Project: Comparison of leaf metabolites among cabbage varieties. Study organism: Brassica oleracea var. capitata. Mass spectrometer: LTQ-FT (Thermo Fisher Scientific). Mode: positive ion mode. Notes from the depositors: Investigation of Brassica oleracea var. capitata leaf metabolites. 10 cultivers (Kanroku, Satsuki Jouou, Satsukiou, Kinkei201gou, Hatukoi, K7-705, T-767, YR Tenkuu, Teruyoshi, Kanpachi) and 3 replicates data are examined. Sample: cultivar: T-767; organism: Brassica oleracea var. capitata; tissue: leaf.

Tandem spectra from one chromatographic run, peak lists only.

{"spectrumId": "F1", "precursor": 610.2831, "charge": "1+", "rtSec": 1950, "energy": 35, "ions": {"195.0962": 14, "236.1450": 7, "365.2763": 13, "366.3586": 4, "368.2093": 11, "397.2377": 97, "398.2176": 34, "436.1545": 14, "448.2486": 100, "449.2614": 29, "577.3024": 22, "578.3070": 10}}

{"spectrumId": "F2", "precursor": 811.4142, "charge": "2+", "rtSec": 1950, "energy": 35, "ions": {"666.4326": 8, "680.1208": 52, "681.0392": 10, "722.7637": 13, "736.6284": 100, "737.5123": 23, "788.1611": 19, "788.9808": 5, "793.7283": 8, "1065.6045": 6, "1066.5378": 4, "1164.5707": 15, "1165.5851": 16, "1221.6890": 6, "1222.7709": 5}}

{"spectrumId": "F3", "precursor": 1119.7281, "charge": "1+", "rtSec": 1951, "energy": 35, "ions": {"606.4015": 15, "742.6849": 14, "746.5776": 16, "792.6394": 32, "810.9049": 100, "837.4033": 39, "1062.5947": 26, "1073.3867": 30, "1076.0522": 45, "1101.5156": 22}}

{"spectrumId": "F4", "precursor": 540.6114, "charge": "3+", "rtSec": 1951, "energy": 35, "ions": {"202.0758": 60, "267.3433": 20, "281.4046": 21, "459.4846": 13, "463.4045": 66, "482.2018": 39, "489.3526": 82, "493.5381": 29, "494.1694": 46, "504.2282": 66, "512.1275": 100, "522.2008": 74, "543.0551": 37, "627.1830": 67, "736.3286": 98}}

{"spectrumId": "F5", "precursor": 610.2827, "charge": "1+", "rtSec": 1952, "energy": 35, "ions": {"195.0897": 16, "236.1913": 7, "365.1796": 13, "366.2518": 5, "368.1584": 14, "369.1955": 4, "397.2553": 100, "398.3490": 35, "436.1299": 15, "437.1675": 4, "448.2087": 93, "449.2389": 30, "577.3154": 23, "578.2992": 12}}

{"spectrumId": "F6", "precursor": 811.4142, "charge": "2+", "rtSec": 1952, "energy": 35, "ions": {"666.0939": 16, "680.0944": 65, "680.9850": 13, "722.6429": 16, "728.0800": 6, "736.3428": 61, "737.0109": 100, "787.8669": 12, "788.6057": 16, "793.2680": 9, "794.0060": 6, "801.8141": 7, "1065.4092": 8, "1066.5071": 7, "1164.5541": 20, "1165.5911": 17, "1221.5599": 8, "1222.6152": 6}}

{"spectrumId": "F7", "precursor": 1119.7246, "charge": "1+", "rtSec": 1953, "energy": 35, "ions": {"763.5380": 21, "840.0542": 7, "842.0785": 22, "863.5189": 38, "896.5770": 43, "919.8433": 22, "956.7078": 46, "957.3544": 40, "985.1565": 37, "1033.8132": 100, "1041.3779": 35, "1076.0696": 12, "1091.6980": 37, "1092.3662": 54, "1101.1597": 32}}

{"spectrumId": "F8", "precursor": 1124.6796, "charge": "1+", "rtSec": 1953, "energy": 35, "ions": {"994.5945": 5, "995.7061": 7, "1065.6389": 74, "1066.6277": 100, "1105.6416": 16, "1106.6370": 25}}

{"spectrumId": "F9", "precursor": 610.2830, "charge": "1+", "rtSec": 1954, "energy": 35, "ions": {"195.0896": 14, "236.1498": 8, "365.2216": 12, "366.2054": 5, "368.1554": 13, "397.2935": 96, "398.3537": 24, "436.1449": 13, "448.2131": 100, "449.2218": 24, "577.2953": 22, "578.3489": 8}}

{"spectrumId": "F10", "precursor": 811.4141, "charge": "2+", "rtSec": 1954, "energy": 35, "ions": {"665.7947": 5, "666.5498": 8, "680.1094": 51, "680.9662": 9, "722.7220": 13, "736.6103": 100, "737.4685": 21, "788.1694": 18, "789.1640": 5, "793.6641": 9, "801.8155": 5, "994.4529": 4, "1065.4802": 7, "1066.4554": 6, "1164.5505": 16, "1165.5461": 13, "1221.5533": 5, "1222.5657": 6}}

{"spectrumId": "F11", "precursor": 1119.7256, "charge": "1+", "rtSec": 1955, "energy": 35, "ions": {"359.3860": 19, "486.4571": 66, "504.0052": 18, "610.1451": 28, "649.5032": 14, "654.4825": 83, "681.3774": 43, "736.7902": 30, "892.9003": 19, "914.9816": 33, "948.7183": 24, "957.1613": 100, "962.7727": 25, "994.4504": 31, "1061.2701": 31, "1091.6266": 7}}

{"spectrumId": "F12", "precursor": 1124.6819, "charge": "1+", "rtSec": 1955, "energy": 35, "ions": {"994.6050": 4, "995.6255": 7, "1065.6287": 38, "1066.6503": 100, "1096.7715": 4, "1105.7070": 11, "1106.6489": 26}}

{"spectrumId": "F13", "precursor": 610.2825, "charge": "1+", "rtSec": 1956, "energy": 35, "ions": {"195.1066": 13, "236.2734": 7, "365.2264": 12, "366.3266": 6, "368.1422": 11, "397.2989": 100, "398.3090": 33, "436.1625": 14, "437.1603": 6, "448.1634": 95, "449.2220": 31, "577.3175": 20, "578.3916": 11}}

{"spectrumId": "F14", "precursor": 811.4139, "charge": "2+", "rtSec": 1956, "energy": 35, "ions": {"666.0674": 20, "679.8096": 45, "680.4964": 53, "722.6886": 27, "727.7701": 10, "736.4038": 96, "737.0280": 100, "788.1552": 35, "789.0860": 9, "793.5837": 14, "801.7534": 9, "1065.5109": 13, "1066.5380": 9, "1164.5876": 25, "1165.6101": 19, "1166.5784": 6, "1221.5708": 10, "1222.5779": 10}}

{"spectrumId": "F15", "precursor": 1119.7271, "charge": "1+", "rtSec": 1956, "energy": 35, "ions": {"485.2170": 28, "554.4330": 44, "682.9802": 45, "683.6713": 47, "723.6697": 86, "795.2526": 14, "796.4307": 16, "868.4146": 46, "939.7335": 42, "1042.7859": 62, "1043.4592": 9, "1058.5542": 100, "1061.6919": 38, "1065.3198": 28}}

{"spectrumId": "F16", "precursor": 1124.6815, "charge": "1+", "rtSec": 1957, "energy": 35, "ions": {"994.6122": 7, "995.6385": 7, "1038.6477": 4, "1065.6743": 100, "1066.6436": 96, "1105.6423": 21, "1106.6375": 26}}

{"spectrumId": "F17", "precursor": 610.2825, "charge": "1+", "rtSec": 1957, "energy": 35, "ions": {"195.1112": 15, "236.1875": 8, "365.2458": 12, "366.1839": 4, "368.1653": 13, "397.2828": 100, "398.2654": 24, "436.1334": 13, "448.1945": 96, "449.2707": 23, "577.2491": 25, "578.3004": 7, "592.2444": 4}}

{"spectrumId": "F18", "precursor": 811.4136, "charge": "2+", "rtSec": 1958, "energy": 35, "ions": {"666.1176": 13, "680.0627": 44, "680.9452": 13, "722.3275": 5, "723.0029": 11, "736.6523": 100, "737.4932": 27, "788.1557": 16, "788.9327": 6, "793.2059": 6, "794.0545": 5, "801.7657": 4, "1065.5095": 6, "1066.4596": 5, "1164.5491": 16, "1165.5256": 12, "1221.4913": 6, "1222.5762": 5}}

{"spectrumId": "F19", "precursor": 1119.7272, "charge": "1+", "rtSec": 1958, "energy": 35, "ions": {"517.0469": 26, "631.2301": 23, "792.3392": 78, "795.1027": 35, "837.3002": 23, "931.2446": 18, "936.9984": 48, "1002.2900": 70, "1005.9294": 49, "1028.1245": 47, "1038.7888": 31, "1075.8282": 100}}

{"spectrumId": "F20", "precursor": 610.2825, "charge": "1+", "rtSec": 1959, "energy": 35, "ions": {"195.0763": 16, "236.2693": 7, "365.2581": 10, "368.1705": 11, "397.2758": 99, "398.2825": 25, "436.1247": 15, "448.2222": 100, "449.2047": 25, "577.2776": 22, "578.2834": 11}}

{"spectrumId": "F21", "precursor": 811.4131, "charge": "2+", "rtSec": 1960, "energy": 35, "ions": {"666.1794": 14, "679.7476": 18, "680.4714": 46, "722.7022": 15, "728.0594": 5, "736.3275": 42, "737.1553": 100, "787.7471": 6, "788.3622": 12, "789.1653": 6, "793.6013": 9, "801.7634": 5, "1065.5569": 6, "1066.5146": 6, "1164.5715": 15, "1165.5950": 17, "1221.5061": 5, "1222.5464": 6}}

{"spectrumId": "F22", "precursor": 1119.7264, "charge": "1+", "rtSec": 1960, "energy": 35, "ions": {"761.4791": 77, "811.7797": 100, "972.2499": 9, "990.6678": 28, "1011.3158": 33, "1061.5336": 23, "1101.7799": 52, "1102.9032": 59}}

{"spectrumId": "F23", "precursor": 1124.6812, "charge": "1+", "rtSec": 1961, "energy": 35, "ions": {"994.6443": 6, "995.6249": 7, "1065.6226": 82, "1066.6221": 100, "1105.6833": 19, "1106.6511": 25}}

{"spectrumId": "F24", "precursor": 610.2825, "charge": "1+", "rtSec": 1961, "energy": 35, "ions": {"195.0947": 16, "236.2245": 9, "365.2176": 11, "366.2648": 5, "368.1824": 11, "397.2870": 97, "398.3598": 30, "434.1933": 5, "436.1410": 16, "448.2245": 100, "449.2576": 29, "577.2715": 23, "578.3695": 12}}

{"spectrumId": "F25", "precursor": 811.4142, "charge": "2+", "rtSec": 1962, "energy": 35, "ions": {"666.1152": 14, "679.7780": 23, "680.3815": 41, "680.9828": 10, "722.7115": 15, "723.6021": 6, "736.3140": 42, "736.9656": 100, "787.8599": 9, "788.6142": 19, "793.3747": 10, "794.1282": 7, "1065.4944": 7, "1066.5913": 6, "1164.5300": 15, "1165.5801": 17, "1221.6857": 7, "1222.6448": 7}}

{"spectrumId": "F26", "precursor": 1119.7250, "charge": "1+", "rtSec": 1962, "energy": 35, "ions": {"402.3504": 38, "420.2639": 23, "655.4220": 56, "751.4599": 61, "904.3027": 100, "908.4486": 21, "910.4636": 23, "957.6204": 87, "997.3057": 23, "1059.4977": 39, "1091.7950": 90}}

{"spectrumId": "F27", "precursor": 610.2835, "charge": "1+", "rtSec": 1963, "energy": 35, "ions": {"195.0882": 16, "236.2436": 8, "365.1914": 12, "366.2842": 5, "368.1775": 11, "397.2893": 98, "398.2692": 28, "436.0770": 15, "448.1978": 100, "449.2347": 27, "577.3365": 25, "578.2725": 11}}

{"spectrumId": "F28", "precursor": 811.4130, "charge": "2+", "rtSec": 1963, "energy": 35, "ions": {"666.5046": 15, "680.2447": 52, "681.0652": 10, "722.7950": 12, "736.6693": 100, "737.4727": 28, "788.4324": 20, "793.1035": 7, "794.1749": 4, "1065.5670": 5, "1066.5229": 6, "1164.6125": 9, "1165.6399": 15, "1166.6494": 5, "1222.5226": 7}}

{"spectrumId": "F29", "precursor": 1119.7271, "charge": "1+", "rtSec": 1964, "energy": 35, "ions": {"723.4512": 27, "777.3577": 49, "811.0817": 62, "877.6067": 29, "880.2852": 100, "906.7059": 41, "1031.5981": 56, "1079.3945": 62, "1091.9009": 71}}

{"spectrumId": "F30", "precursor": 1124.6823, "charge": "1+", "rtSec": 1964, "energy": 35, "ions": {"994.6687": 7, "995.6251": 7, "1065.6836": 84, "1066.6460": 100, "1105.6864": 18, "1106.6411": 25}}
